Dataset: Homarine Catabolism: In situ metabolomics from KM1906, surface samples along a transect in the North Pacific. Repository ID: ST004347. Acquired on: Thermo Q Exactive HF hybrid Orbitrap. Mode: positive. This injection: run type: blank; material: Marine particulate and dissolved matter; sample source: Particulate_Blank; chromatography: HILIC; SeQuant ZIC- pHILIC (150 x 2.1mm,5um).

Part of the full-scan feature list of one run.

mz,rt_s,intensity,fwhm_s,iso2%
195.123,1110,2.6e4,5,-
102.092,1110,1.2e5,104,-
96.056,1110,8.0e4,6,-
80.050,1110,7.8e4,16,-
95.061,1110,7.8e4,17,-
85.051,1110,7.3e4,9,-
96.045,1110,7.0e4,19,-
70.041,1110,4.3e4,6,-
289.984,1110,3.7e4,108,-
111.067,1110,3.7e4,18,-
84.056,1110,3.5e4,22,-
354.978,1110,3.4e4,21,-
212.165,1110,3.4e4,26,-
480.940,1110,2.9e4,5,-
172.153,1110,2.6e4,8,-
105.074,1111,3.0e4,32,-
113.046,1111,2.7e4,5,-
187.126,1111,2.7e4,11,-
101.028,1112,6.5e4,14,-
198.185,1112,3.7e4,19,-
336.326,1113,3.7e4,25,-
93.041,1113,3.0e4,6,-
127.076,1113,2.8e4,8,-
178.023,1114,4.4e4,61,-
126.067,1114,3.3e4,6,-
229.199,1114,3.0e4,9,-
141.114,1114,2.9e4,34,-
111.081,1114,2.7e4,10,-
343.296,1115,4.9e4,14,-
155.107,1115,2.6e4,7,-
128.107,1116,2.7e4,31,-
177.026,1116,2.7e4,11,-
278.995,1116,2.7e4,20,-
65.012,1117,2.5e4,43,-
216.095,1118,7.1e4,22,-
83.018,1118,6.9e4,62,-
196.961,1118,3.4e4,15,-
122.060,1118,2.8e4,8,-
183.994,1118,2.8e4,24,-
84.064,1118,2.7e4,26,-
400.895,1119,5.1e4,15,-
628.910,1119,3.9e4,8,-
107.086,1119,2.8e4,10,-
96.053,1119,2.7e4,8,-
243.017,1120,4.7e4,69,-
525.894,1120,3.6e4,20,-
167.107,1120,3.0e4,7,-
199.053,1120,3.2e4,6,-
627.912,1121,4.2e4,29,-
398.968,1121,4.1e4,46,-
181.123,1121,3.3e4,14,-
410.971,1121,3.2e4,9,-
360.181,1121,3.0e4,21,-
172.152,1122,3.1e4,7,-
102.034,1122,2.6e4,5,-
337.899,1123,5.7e4,16,-
424.264,1123,3.6e4,48,-
260.009,1123,3.0e4,12,-
236.953,1124,4.3e4,52,-
456.959,1124,3.6e4,48,-
171.138,1124,3.4e4,15,-
87.056,1124,3.1e4,15,-
151.097,1124,2.8e4,9,-
606.894,1124,2.6e4,11,-
371.992,1125,2.7e4,14,-
603.895,1126,4.0e4,11,-
216.095,1127,5.8e4,11,-
190.050,1127,3.7e4,66,-
180.073,1127,3.3e4,18,-
219.990,1127,3.3e4,41,-
155.107,1127,2.9e4,15,-
582.921,1127,2.5e4,9,-
241.004,1128,3.2e4,14,-
199.053,1128,2.5e4,11,-
475.935,1129,3.6e4,21,-
152.036,1129,2.7e4,7,-
73.532,1129,1.2e5,79,-
240.986,1129,3.9e4,13,-
111.040,1129,3.0e4,24,-
711.881,1130,3.9e4,19,-
144.031,1130,3.3e4,45,-
95.546,1131,7.1e4,7,-
153.091,1132,3.0e4,32,-
194.997,1132,2.8e4,10,-
89.060,1132,2.7e4,14,-
105.074,1132,2.7e4,22,-
167.061,1132,2.7e4,15,-
114.956,1132,2.5e4,5,-
171.102,1133,3.4e4,5,-
480.941,1133,3.0e4,14,-
111.067,1133,2.6e4,7,-
124.004,1134,7.2e4,4,-
156.138,1135,3.8e4,35,-
226.034,1135,2.7e4,9,-
143.003,1136,8.5e4,5,-
161.014,1136,6.8e4,6,-
183.036,1136,4.8e4,34,-
144.139,1136,3.3e4,44,-
202.040,1136,3.2e4,19,-
97.065,1136,2.9e4,33,-
